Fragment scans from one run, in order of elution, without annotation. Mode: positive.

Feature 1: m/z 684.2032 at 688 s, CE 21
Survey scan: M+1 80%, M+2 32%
```
73.0469   74
85.0247   40
221.0846   101
225.0427   61
239.0949   59
261.8908   40
281.0515   38
299.0622   46
341.0180   144
355.0689   220
359.0287   168
387.0057   42
429.0891   287
514.2896   42
684.2018   1000
```

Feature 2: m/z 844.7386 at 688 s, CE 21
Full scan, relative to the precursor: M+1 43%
```
184.9188   120
291.2281   117
368.9659   163
458.9472   140
523.4713   207
564.2540   145
569.9183   138
662.3214   161
844.7468   1000
```

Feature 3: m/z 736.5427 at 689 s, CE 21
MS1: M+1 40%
```
80.0487   26
99.9699   24
137.1378   23
154.8876   27
186.8987   25
198.1005   23
237.1306   26
521.2716   30
551.3286   55
578.1344   27
607.3886   80
663.4542   117
701.5170   26
716.4181   26
736.5426   1000
```

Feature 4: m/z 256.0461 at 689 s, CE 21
```
88.0758   69
194.0093   624
256.0460   1000
```

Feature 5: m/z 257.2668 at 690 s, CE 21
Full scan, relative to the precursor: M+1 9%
```
60.9600   8
102.8578   9
143.8624   9
195.0125   33
196.0056   17
257.2668   1000
```

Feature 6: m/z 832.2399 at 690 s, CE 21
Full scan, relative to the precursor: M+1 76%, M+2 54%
```
122.1497   49
130.9909   53
170.1539   65
221.0847   148
225.0430   95
239.0952   145
281.0508   125
299.0621   214
355.0697   595
359.0265   60
415.0365   112
623.4088   48
763.8101   55
832.2402   1000
```

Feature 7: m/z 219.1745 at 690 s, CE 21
```
113.9705   24
183.1728   22
192.8788   23
219.1742   1000
```

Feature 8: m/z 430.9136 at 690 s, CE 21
```
60.0809   93
64.9775   129
80.0178   34
158.9640   1000
294.9396   34
430.9170   193
```

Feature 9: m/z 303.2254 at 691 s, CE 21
```
102.1277   1000
188.1193   78
215.9355   89
234.7980   85
```

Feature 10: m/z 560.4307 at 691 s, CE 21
```
151.9976   309
152.1709   347
158.9641   1000
170.1539   775
176.0917   383
476.9519   366
```

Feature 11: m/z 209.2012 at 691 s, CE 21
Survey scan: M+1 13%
```
149.0232   53
167.0337   6
209.2010   1000
```

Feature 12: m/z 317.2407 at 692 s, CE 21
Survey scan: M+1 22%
```
91.0806   95
102.1277   1000
106.0053   102
113.9840   97
120.1377   97
182.7829   100
270.7553   104
307.8171   93
```

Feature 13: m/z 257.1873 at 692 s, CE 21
```
81.1116   12
81.9080   11
88.0756   14
89.9453   11
96.9025   13
195.0127   35
257.1875   1000
```

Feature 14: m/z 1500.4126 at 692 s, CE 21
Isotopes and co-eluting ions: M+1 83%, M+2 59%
```
150.0434   14
167.0554   19
179.5421   15
221.0844   141
222.0855   16
225.0430   87
239.0947   71
281.0512   94
282.0511   26
283.0475   14
285.0092   50
295.1033   29
296.1036   18
299.0621   79
300.0619   32
341.0178   45
342.0183   16
355.0695   191
356.0703   51
357.0681   36
359.0286   59
360.0280   23
361.0301   15
415.0358   50
416.0370   16
429.0897   75
429.1240   12
430.0891   28
503.1073   23
524.7866   15
750.5908   13
1143.9244   14
1483.4083   22
1500.4099   1000
```

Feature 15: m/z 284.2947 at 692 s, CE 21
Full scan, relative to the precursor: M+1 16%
```
88.0756   5
284.2945   1000
```

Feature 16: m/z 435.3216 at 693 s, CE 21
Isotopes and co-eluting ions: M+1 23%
```
52.9012   214
80.9826   233
176.0679   265
321.3429   224
403.3200   274
408.1085   265
435.3252   1000
```

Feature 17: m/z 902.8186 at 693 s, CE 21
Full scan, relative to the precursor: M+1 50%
```
101.1329   860
159.9761   826
184.0743   1000
328.2413   791
377.7823   802
475.3304   703
751.5400   766
```

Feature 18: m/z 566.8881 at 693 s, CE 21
```
143.8962   258
158.9641   901
232.0938   230
237.7834   224
251.7901   223
281.2945   319
282.2792   704
282.2981   299
283.2825   376
299.3054   429
300.3077   382
310.3099   359
311.3137   777
327.3373   307
328.3401   1000
430.9137   389
558.9051   263
```

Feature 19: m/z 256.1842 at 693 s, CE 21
```
88.0758   6
194.0093   49
256.1841   1000
```

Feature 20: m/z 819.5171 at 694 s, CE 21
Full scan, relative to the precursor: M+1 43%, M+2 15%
```
125.8396   559
275.8871   594
306.8734   560
351.2392   530
429.2402   1000
467.8863   620
640.6185   706
795.8336   568
```

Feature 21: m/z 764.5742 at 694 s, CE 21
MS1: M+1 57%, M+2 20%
```
102.1276   1000
764.5739   336
```

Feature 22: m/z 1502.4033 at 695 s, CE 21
```
177.6692   54
221.0843   149
225.0428   59
273.9141   56
299.0612   68
355.0697   78
429.0890   89
462.0329   53
595.5258   55
1502.4072   1000
```

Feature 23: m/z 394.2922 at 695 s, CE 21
```
71.0857   581
77.9307   559
149.0236   1000
151.0287   529
209.1172   894
```

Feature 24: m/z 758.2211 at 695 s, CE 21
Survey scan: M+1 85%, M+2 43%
```
93.0184   26
149.0450   81
167.0555   27
170.8598   22
184.0734   86
221.0844   86
225.0434   51
239.0957   56
267.8389   22
281.0507   112
281.2938   23
299.0620   243
341.0174   63
355.0695   109
359.0284   152
415.0360   134
429.0876   114
503.1069   93
685.6324   25
758.2219   1000
```

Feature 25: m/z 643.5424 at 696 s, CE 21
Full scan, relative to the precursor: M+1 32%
```
206.1499   13
225.9656   15
275.1980   116
534.7547   15
643.5417   1000
```

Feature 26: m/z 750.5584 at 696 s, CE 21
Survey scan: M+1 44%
```
88.1120   1000
750.5581   542
```

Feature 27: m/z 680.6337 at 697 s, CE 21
```
88.1121   1000
177.8986   254
359.8423   303
469.0263   318
```

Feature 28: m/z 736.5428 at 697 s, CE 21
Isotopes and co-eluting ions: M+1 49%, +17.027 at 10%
```
88.1123   28
91.0904   22
302.0970   29
305.7012   24
334.1190   27
369.3480   31
423.7109   28
551.3276   105
607.3916   131
663.4529   114
668.4523   29
736.5422   1000
```

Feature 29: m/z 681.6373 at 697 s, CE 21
```
88.1120   1000
104.9306   627
136.0663   675
177.0770   666
180.2271   568
190.1231   641
196.0842   656
300.0350   619
328.6978   593
331.8581   656
397.7321   618
671.9658   634
```

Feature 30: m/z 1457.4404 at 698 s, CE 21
```
168.1410   501
248.8843   580
250.2502   640
433.8068   647
603.5378   1000
667.6786   543
734.1008   601
1000.0908   768
```

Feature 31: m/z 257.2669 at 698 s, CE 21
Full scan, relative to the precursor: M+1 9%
```
88.0755   9
93.0964   7
195.0125   27
212.8033   9
257.2668   1000
```

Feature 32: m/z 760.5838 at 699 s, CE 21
```
80.9478   69
127.1713   54
139.8839   44
149.0450   64
158.9641   67
168.2103   45
184.0733   1000
221.0849   99
281.0514   109
282.0520   65
284.0251   53
299.0624   207
300.0625   76
301.0602   104
341.0196   82
343.0172   65
346.9736   48
352.8963   74
354.0101   44
355.0710   74
357.0700   69
361.0265   77
383.3393   48
394.6910   50
416.0375   74
417.0331   142
429.0874   83
430.0905   87
505.1061   102
561.4511   52
760.5856   736
```

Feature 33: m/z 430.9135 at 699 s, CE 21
```
60.0808   90
64.9774   109
86.9270   28
87.0264   25
98.9843   67
158.9640   1000
181.9619   32
197.1367   35
197.1488   30
430.9149   195
```

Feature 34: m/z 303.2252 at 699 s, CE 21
```
52.9601   105
60.9457   108
88.1122   141
102.1278   1000
```

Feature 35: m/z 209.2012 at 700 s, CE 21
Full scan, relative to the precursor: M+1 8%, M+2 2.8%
```
149.0232   47
167.0338   7
209.2010   1000
```

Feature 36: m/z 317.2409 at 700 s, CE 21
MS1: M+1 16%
```
102.1277   1000
244.7660   109
267.0649   132
299.1626   114
312.3229   107
```

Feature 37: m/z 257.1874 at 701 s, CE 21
```
74.9506   11
74.9633   12
90.0078   11
106.0677   11
128.9945   11
133.1782   11
195.0125   31
196.0056   24
257.1876   1000
```

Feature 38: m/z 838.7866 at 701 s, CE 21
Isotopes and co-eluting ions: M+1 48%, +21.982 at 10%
```
147.9599   32
158.9638   78
170.9293   27
207.9980   34
225.9029   27
288.2194   31
430.3868   28
430.9149   43
674.6254   31
838.7844   1000
```

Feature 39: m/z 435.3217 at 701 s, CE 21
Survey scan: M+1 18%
```
83.9257   230
103.8566   215
154.1705   251
414.6941   271
435.3253   1000
```

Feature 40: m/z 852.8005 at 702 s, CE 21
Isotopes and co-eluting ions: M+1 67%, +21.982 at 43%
```
112.0042   50
275.8248   60
367.8603   54
538.7773   56
834.3964   63
852.8016   1000
```

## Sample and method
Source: Homo sapiens; human cytomegalovirus
Instrument: Thermo Orbitrap Exploris 240
Sample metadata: time: 72 hours post infection; dose: 100 ug/mL; strain: primary human foreskin fibroblasts (HFF); material: cultured primary fibroblast cells; treatment: HCMV infection with phosphonoacetic acid; method: positive mode, reversed phase C18
Data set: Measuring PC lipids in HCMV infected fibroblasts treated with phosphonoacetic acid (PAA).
